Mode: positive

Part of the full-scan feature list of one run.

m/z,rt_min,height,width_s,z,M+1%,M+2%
541.439,16.90,1.6e1,4,-,-,-
534.502,16.91,2.7e1,6,-,-,-
539.539,16.91,2.7e1,7,-,-,-
528.430,16.91,2.1e1,9,-,-,-
429.329,16.91,2.0e1,4,-,-,-
459.348,16.91,2.0e1,3,-,-,-
408.353,16.91,1.4e1,5,-,-,-
644.609,16.92,4.7e1,10,-,-,-
392.299,16.92,1.9e1,3,-,-,-
327.248,16.92,1.4e1,3,-,-,-
875.703,16.92,1.4e1,3,-,-,-
552.554,16.93,5.3e1,16,-,-,-
694.682,16.93,5.1e1,7,-,-,-
633.606,16.93,4.7e1,5,-,-,-
605.577,16.93,4.6e1,10,-,-,-
617.584,16.93,3.6e1,9,-,-,-
675.663,16.93,3.4e1,4,-,-,-
703.689,16.93,2.0e1,5,-,-,-
727.678,16.93,1.5e1,7,-,-,-
429.239,16.93,1.3e1,5,-,-,-
619.594,16.94,4.3e1,5,-,-,-
559.497,16.94,2.5e1,3,-,-,-
521.488,16.94,2.0e1,3,-,-,-
585.508,16.94,1.8e1,8,-,-,-
738.709,16.94,1.8e1,3,-,-,-
661.509,16.94,1.5e1,6,-,-,-
550.532,16.95,4.8e1,8,-,-,-
538.544,16.95,4.6e1,4,-,-,-
551.532,16.95,3.4e1,5,-,-,-
656.616,16.95,3.0e1,5,-,-,-
599.528,16.95,2.9e1,4,-,-,-
557.477,16.95,2.1e1,3,-,-,-
704.701,16.96,4.2e1,5,-,-,-
577.545,16.96,3.9e1,24,-,-,-
654.623,16.96,3.8e1,4,-,-,-
637.658,16.96,3.1e1,4,-,-,-
586.524,16.96,3.0e1,4,-,-,-
742.683,16.96,2.5e1,7,-,-,-
751.526,16.96,2.4e1,8,-,-,-
529.439,16.96,1.5e1,5,-,-,-
562.545,16.96,4.3e1,4,-,-,-
651.673,16.96,3.7e1,4,-,-,-
615.558,16.96,3.2e1,4,-,-,-
758.717,16.96,2.4e1,4,-,-,-
612.655,16.96,1.8e1,5,-,-,-
702.688,16.97,3.7e1,8,-,-,-
554.576,16.97,3.5e1,4,-,-,-
669.609,16.97,2.8e1,4,-,-,-
520.494,16.97,2.4e1,9,-,-,-
614.487,16.97,1.7e1,6,-,-,-
542.573,16.97,1.5e1,3,-,-,-
748.547,16.97,1.4e1,4,-,-,-
563.538,16.98,3.7e1,7,-,-,-
357.265,16.98,3.5e1,7,-,-,-
643.606,16.99,3.1e1,3,-,-,-
614.574,16.99,2.3e1,5,-,-,-
584.602,16.99,2.1e1,6,-,-,-
512.423,16.99,1.9e1,4,-,-,-
485.372,17.00,2.2e1,4,-,-,-
574.542,17.01,4.2e1,4,-,-,-
511.507,17.01,1.7e1,3,-,-,-
352.315,17.01,9.4e0,4,-,-,-
226.188,17.01,4.7e1,3,-,-,-
697.656,17.01,3.9e1,5,-,-,-
601.547,17.01,3.5e1,6,-,-,-
175.152,17.01,3.2e1,4,-,-,-
193.163,17.01,3.0e1,3,-,-,-
484.377,17.01,2.5e1,3,-,-,-
955.620,17.01,2.1e1,8,-,-,-
703.571,17.01,2.1e1,4,-,-,-
847.680,17.01,1.0e1,5,-,-,-
954.633,17.02,4.4e1,8,-,-,-
642.593,17.02,4.3e1,9,-,-,-
611.520,17.02,2.0e1,6,-,-,-
497.488,17.02,1.4e1,6,-,-,-
540.557,17.03,4.4e1,8,-,-,-
670.634,17.03,3.6e1,7,-,-,-
553.550,17.03,3.6e1,2,-,-,-
584.616,17.03,2.7e1,7,-,-,-
112.088,17.03,1.9e1,7,-,-,-
595.485,17.03,1.5e1,4,-,-,-
477.406,17.03,1.5e1,3,-,-,-
645.610,17.04,4.9e1,6,-,-,-
146.986,17.04,3.9e1,15,-,-,-
698.664,17.04,3.8e1,5,-,-,-
572.523,17.04,3.7e1,7,-,-,-
586.538,17.04,3.3e1,8,-,-,-
313.241,17.04,3.3e1,5,-,-,-
933.529,17.04,2.9e1,3,1,62,-
639.666,17.04,2.8e1,5,-,-,-
341.277,17.04,2.1e1,8,-,-,-
335.281,17.04,2.0e1,5,-,-,-
457.328,17.04,1.4e1,5,-,-,-
471.360,17.04,1.1e1,4,-,-,-
534.508,17.05,3.1e1,5,-,-,-
505.449,17.05,2.1e1,6,-,-,-
626.681,17.05,2.0e1,4,-,-,-
124.090,17.05,1.6e1,12,-,-,-
633.462,17.05,1.6e1,7,-,-,-
631.598,17.06,4.3e1,5,-,-,-
